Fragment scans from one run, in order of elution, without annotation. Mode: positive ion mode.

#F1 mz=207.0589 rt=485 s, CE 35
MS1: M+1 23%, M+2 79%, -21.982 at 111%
184.0431: 100 / 143.0301: 34 / 198.9713: 33 / 180.9606: 15 / 207.0590: 13 / 121.9733: 13 / 161.0408: 11 / 166.0322: 10 / 78.8860: 9 / 99.9913: 9 / 100.0247: 8 / 111.8669: 8 / 127.1427: 8 / 134.9561: 8

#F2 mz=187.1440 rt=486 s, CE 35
128.9536: 100 / 187.1441: 12 / 160.9647: 5 / 170.1175: 5 / 88.0220: 4 / 70.0658: 3 / 62.9824: 3 / 169.1335: 2 / 124.1123: 2

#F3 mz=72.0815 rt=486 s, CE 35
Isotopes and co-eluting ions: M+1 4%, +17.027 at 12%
72.0815: 100 / 55.0550: 18 / 57.0581: 6 / 56.0503: 1 / 53.0394: 1

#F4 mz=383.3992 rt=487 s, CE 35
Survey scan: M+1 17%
193.1337: 100 / 313.1759: 32 / 329.9669: 24 / 303.2149: 24 / 236.7798: 23 / 279.7332: 23 / 121.0683: 22 / 177.8226: 22

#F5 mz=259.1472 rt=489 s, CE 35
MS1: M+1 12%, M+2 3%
212.9766: 100 / 235.9921: 91 / 217.8855: 46 / 217.1589: 39 / 231.1747: 26 / 189.0913: 14 / 213.0648: 14 / 76.0200: 12 / 83.1200: 12 / 67.0350: 12 / 213.1647: 11 / 195.0892: 11 / 215.1215: 11 / 86.8929: 11

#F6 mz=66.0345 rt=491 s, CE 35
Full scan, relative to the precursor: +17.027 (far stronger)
66.0345: 100 / 53.9666: 3 / 50.2796: 2

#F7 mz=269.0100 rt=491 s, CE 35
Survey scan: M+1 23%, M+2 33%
128.9536: 100 / 137.0459: 93 / 176.0253: 78 / 153.0093: 63 / 158.0151: 50 / 134.9988: 45 / 144.9275: 38 / 93.9579: 37 / 59.9195: 27 / 97.0279: 27 / 91.9187: 27

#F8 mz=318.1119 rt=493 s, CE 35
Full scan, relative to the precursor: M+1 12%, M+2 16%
313.1064: 100 / 290.0905: 78 / 295.0956: 66 / 248.0438: 42 / 254.0330: 25 / 318.1113: 24 / 288.0755: 20 / 294.9250: 18 / 270.0644: 17 / 272.0804: 15 / 272.0441: 14 / 230.0331: 12 / 268.0491: 11 / 300.1438: 9

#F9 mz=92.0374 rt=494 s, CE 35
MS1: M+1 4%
52.0190: 100 / 65.0267: 22 / 92.0375: 8 / 79.0808: 7 / 57.0827: 7 / 79.0650: 7 / 70.9389: 6

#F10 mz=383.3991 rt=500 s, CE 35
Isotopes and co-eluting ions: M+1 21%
193.1336: 100 / 313.1760: 48 / 365.2066: 35 / 90.8688: 30 / 86.0110: 29 / 211.2168: 26

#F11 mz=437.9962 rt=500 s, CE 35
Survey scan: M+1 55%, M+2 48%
239.1481: 100 / 133.0860: 93 / 274.9596: 86 / 89.0600: 77 / 128.9537: 73 / 131.1321: 61 / 214.1912: 60

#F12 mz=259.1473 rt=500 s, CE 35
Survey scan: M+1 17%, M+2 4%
235.9921: 100 / 212.9762: 96 / 219.1780: 36 / 217.1584: 27 / 235.9543: 14 / 175.1115: 13 / 231.1743: 11 / 75.9889: 9 / 57.0706: 8

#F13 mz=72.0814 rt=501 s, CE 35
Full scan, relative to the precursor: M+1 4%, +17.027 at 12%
72.0815: 100 / 55.0550: 19 / 57.0581: 7 / 56.0502: 1 / 53.0394: 1

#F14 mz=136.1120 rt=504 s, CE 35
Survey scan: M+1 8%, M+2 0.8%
136.1121: 100 / 121.0888: 2

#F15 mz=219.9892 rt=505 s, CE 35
161.0960: 100 / 196.9732: 25 / 178.9627: 10 / 203.1065: 7 / 219.9890: 6 / 164.1068: 5 / 175.1118: 3 / 214.9712: 3 / 133.1012: 3

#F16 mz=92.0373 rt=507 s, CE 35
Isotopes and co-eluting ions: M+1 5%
52.0190: 100 / 65.0267: 28 / 92.0374: 13 / 66.0219: 8

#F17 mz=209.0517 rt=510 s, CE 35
145.0095: 100 / 163.0200: 87 / 186.0790: 37 / 204.0897: 22 / 163.0632: 21 / 182.0919: 20 / 111.1346: 18

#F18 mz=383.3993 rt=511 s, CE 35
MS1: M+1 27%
193.1329: 100 / 127.1549: 40 / 54.8946: 40 / 360.9126: 39 / 104.8628: 38 / 313.8681: 38 / 135.9564: 37 / 153.9465: 36 / 313.1746: 35 / 55.9280: 34 / 204.0081: 34

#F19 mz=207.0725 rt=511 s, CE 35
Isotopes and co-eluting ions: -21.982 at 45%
184.0432: 100 / 143.0303: 59 / 198.9713: 34 / 161.0407: 30 / 100.0249: 22 / 166.0467: 13 / 95.8646: 12 / 180.9598: 11 / 61.0074: 11 / 163.2112: 10 / 136.1466: 10 / 159.0176: 10

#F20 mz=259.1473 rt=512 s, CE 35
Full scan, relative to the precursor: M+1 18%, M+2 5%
212.9760: 100 / 235.9920: 98 / 217.1591: 16 / 219.1793: 16 / 231.1743: 11 / 203.1790: 9 / 220.0732: 8 / 85.0651: 7

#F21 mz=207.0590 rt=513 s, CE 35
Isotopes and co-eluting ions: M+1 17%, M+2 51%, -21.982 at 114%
184.0430: 100 / 143.0304: 41 / 198.9712: 33 / 100.0250: 17 / 180.9605: 17 / 207.0595: 16 / 120.9723: 12 / 121.9733: 11 / 161.0410: 10 / 192.1460: 10 / 178.9628: 10 / 166.0466: 10 / 62.9580: 9 / 57.9862: 9

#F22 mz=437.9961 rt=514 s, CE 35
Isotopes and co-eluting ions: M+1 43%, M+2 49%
217.1635: 100 / 274.9601: 50 / 164.8556: 19 / 239.1490: 19 / 233.0684: 18 / 372.3401: 17 / 303.2292: 17 / 142.1133: 16 / 215.0726: 16 / 225.8342: 16 / 155.0375: 16

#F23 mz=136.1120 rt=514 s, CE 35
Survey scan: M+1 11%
136.1121: 100 / 121.0888: 2

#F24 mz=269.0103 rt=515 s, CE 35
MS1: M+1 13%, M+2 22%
176.0256: 100 / 128.9538: 64 / 134.9990: 63 / 158.0149: 54 / 199.0419: 50 / 153.0096: 31 / 144.9274: 31 / 138.0120: 30 / 259.9714: 26 / 181.0308: 24 / 129.0944: 24 / 83.0417: 23 / 99.9688: 22 / 63.9616: 21

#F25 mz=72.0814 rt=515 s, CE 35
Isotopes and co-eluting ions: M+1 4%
72.0815: 100 / 55.0550: 16 / 57.0581: 6 / 56.0503: 1 / 53.0393: 1

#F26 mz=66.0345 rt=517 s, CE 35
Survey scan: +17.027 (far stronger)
66.0345: 100 / 62.7437: 3 / 56.1648: 3 / 61.9112: 2

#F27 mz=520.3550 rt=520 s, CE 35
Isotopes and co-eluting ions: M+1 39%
363.1726: 100 / 222.0017: 90 / 221.9911: 77 / 372.2719: 59 / 419.2321: 58 / 331.9871: 50 / 494.7139: 48 / 322.8499: 47 / 312.7731: 40

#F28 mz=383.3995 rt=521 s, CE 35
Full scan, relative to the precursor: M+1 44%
193.1335: 100 / 313.1772: 50 / 94.8586: 32 / 267.9581: 32 / 65.0209: 30 / 151.9106: 28 / 130.0439: 27

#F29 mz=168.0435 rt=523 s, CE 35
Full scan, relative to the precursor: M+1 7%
145.0278: 100 / 102.0223: 76 / 120.0327: 68 / 163.0381: 34 / 122.0120: 30 / 163.0203: 24 / 140.0225: 18 / 145.0094: 17 / 168.0434: 14 / 143.0487: 10 / 125.0383: 10 / 140.0043: 10 / 123.0113: 7 / 121.9937: 7

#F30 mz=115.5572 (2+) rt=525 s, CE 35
72.0815: 100 / 70.0658: 9 / 98.0969: 9 / 55.0550: 9 / 92.9484: 6 / 73.0848: 5 / 74.9382: 4 / 110.9592: 3 / 59.0611: 2

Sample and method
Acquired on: Q Exactive
Method: HILIC positive mode DDA
Run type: blank
Data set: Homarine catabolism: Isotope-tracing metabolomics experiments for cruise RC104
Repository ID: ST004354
